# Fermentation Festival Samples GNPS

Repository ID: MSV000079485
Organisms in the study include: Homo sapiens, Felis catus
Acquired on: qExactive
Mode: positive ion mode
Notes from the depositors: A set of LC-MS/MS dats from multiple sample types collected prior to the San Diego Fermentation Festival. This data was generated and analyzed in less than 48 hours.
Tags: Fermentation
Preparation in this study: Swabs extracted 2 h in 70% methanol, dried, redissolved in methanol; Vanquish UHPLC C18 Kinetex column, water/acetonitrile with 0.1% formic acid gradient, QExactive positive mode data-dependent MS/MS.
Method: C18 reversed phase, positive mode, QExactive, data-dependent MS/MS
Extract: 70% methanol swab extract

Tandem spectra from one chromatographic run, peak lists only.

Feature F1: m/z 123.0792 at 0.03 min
m/z	height [%]
123.0799	100.0
105.0338	82.8
108.0574	6.1

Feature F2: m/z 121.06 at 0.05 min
m/z	height [%]
103.0546	100.0
105.0702	93.9
111.0444	13.4
105.0447	9.2

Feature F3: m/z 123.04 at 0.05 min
m/z	height [%]
105.0338	100.0
105.0450	13.1
108.0574	5.3

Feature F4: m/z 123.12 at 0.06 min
m/z	height [%]
123.1169	100.0
105.0338	66.9
108.0580	3.2

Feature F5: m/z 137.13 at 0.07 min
m/z	height [%]
109.0650	100.0
137.1323	99.0
109.1014	33.7
119.0494	24.1
119.0860	9.4

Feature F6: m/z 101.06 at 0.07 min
m/z	height [%]
101.0601	100.0
101.0965	30.7
101.0792	18.2

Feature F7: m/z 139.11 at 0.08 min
m/z	height [%]
121.0285	100.0
139.1116	18.5
121.1011	9.8
111.0808	4.3
111.0444	4.3
121.0650	3.7

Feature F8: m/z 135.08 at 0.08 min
m/z	height [%]
107.0858	100.0
135.0804	56.9
107.0494	41.7
105.0701	9.1
117.0702	6.6
109.0645	5.7
119.0853	3.7

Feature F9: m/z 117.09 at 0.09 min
m/z	height [%]
115.0542	100.0
117.0914	90.4

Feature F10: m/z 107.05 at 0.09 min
m/z	height [%]
107.0494	100.0
105.0701	41.8
105.0449	13.1

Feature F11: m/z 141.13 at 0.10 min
m/z	height [%]
123.1169	100.0
141.1273	59.9
123.0808	34.7
123.0435	7.6
113.0968	5.2

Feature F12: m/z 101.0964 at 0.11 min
m/z	height [%]
101.0600	100.0
101.0964	32.6
101.0795	19.3

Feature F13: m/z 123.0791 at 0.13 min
m/z	height [%]
105.0337	100.0
123.0799	96.7

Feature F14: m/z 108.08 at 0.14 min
m/z	height [%]
108.0813	100.0
106.0735	6.5

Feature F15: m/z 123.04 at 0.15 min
m/z	height [%]
105.0338	100.0
105.0450	13.8
108.0575	4.3

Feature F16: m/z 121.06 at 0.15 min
m/z	height [%]
103.0545	100.0
105.0700	82.4
105.0451	15.7
111.0440	12.8

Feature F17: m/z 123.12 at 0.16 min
m/z	height [%]
123.1169	100.0
105.0338	61.1
111.0868	3.2
102.1118	2.6

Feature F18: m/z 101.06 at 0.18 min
m/z	height [%]
101.0600	100.0
101.0964	31.5
101.0791	17.9

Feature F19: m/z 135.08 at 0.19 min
m/z	height [%]
107.0858	100.0
135.0804	51.9
107.0494	39.7
105.0700	10.7
117.0699	6.8
119.0853	3.1

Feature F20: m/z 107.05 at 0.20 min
m/z	height [%]
107.0493	100.0
105.0701	37.2
105.0449	10.8

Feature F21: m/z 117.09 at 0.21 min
m/z	height [%]
115.0543	100.0
117.0911	92.0

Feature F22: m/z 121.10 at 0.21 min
m/z	height [%]
121.1011	100.0
103.0545	53.1
105.0700	43.8
105.0454	5.1

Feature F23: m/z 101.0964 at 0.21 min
m/z	height [%]
101.0601	100.0
101.0964	33.5
101.0790	19.2

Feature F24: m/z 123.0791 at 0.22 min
m/z	height [%]
123.0800	100.0
105.0338	77.5

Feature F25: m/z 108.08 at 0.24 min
m/z	height [%]
108.0812	100.0
108.0446	27.7
108.0885	13.9
108.0519	9.2
107.0495	6.8

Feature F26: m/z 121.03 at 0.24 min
m/z	height [%]
121.0281	100.0
103.0545	50.3
105.0701	28.0

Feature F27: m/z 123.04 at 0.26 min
m/z	height [%]
105.0338	100.0
108.0575	5.1

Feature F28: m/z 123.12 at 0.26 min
m/z	height [%]
123.1168	100.0
105.0337	70.8
108.0572	3.2

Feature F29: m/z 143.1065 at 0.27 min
m/z	height [%]
125.0960	100.0
143.1064	65.6
107.0859	42.1
125.0596	15.0
128.0620	8.6

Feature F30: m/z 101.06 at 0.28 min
m/z	height [%]
101.0600	100.0
101.0963	36.6
101.0789	18.0
